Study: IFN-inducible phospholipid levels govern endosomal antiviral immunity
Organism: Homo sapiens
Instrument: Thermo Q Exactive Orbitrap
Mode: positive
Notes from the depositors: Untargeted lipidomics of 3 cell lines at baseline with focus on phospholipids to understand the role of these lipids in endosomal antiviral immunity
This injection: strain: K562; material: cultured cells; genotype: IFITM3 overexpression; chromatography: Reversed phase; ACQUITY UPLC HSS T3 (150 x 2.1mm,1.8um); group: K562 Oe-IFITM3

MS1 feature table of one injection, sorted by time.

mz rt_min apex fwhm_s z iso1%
449.3603 8.99 7.2e4 5 1 24
427.3785 8.99 5.6e4 10 1 28
488.3948 8.99 3.7e4 5 - -
237.1375 8.99 1.2e4 81 - -
503.3773 8.99 8.8e3 23 - -
257.2671 8.99 8.7e3 9 - -
359.3520 9.01 2.2e4 4 - -
904.5910 9.02 9.8e4 5 1 57
627.5349 9.02 6.4e4 5 1 43
909.5464 9.02 5.9e4 5 - -
887.5638 9.02 3.0e4 5 - -
278.1276 9.02 1.3e4 37 - -
279.1232 9.02 9.2e3 7 - -
603.5347 9.04 2.4e4 7 - -
880.5910 9.04 2.3e4 7 - -
885.5463 9.04 1.4e4 4 - -
199.0255 9.04 7.9e3 15 - -
675.5438 9.05 3.4e4 5 1 42
197.1539 9.05 9.1e3 12 - -
395.3117 9.05 8.7e3 9 - -
286.9705 9.07 8.7e3 27 - -
155.1487 9.07 3.8e4 39 - -
141.1341 9.07 2.9e4 69 - -
199.9492 9.07 1.3e4 88 - -
801.5525 9.10 8.3e4 4 1 51
455.3134 9.10 3.3e4 12 1 27
491.3849 9.10 3.0e4 11 1 37
158.0121 9.10 1.8e4 16 - -
806.5085 9.10 1.7e4 4 - -
249.2670 9.10 1.5e4 7 - -
197.2108 9.10 1.1e4 30 - -
227.2115 9.10 1.0e4 7 - -
842.5791 9.10 6.5e4 4 1 61
235.1221 9.10 1.1e4 16 - -
424.3633 9.10 9.2e3 18 - -
341.3052 9.10 7.8e3 8 - -
286.3105 9.10 7.6e3 12 - -
464.9527 9.13 4.0e4 186 - -
217.0500 9.13 8.6e3 19 - -
370.2953 9.13 7.6e3 5 - -
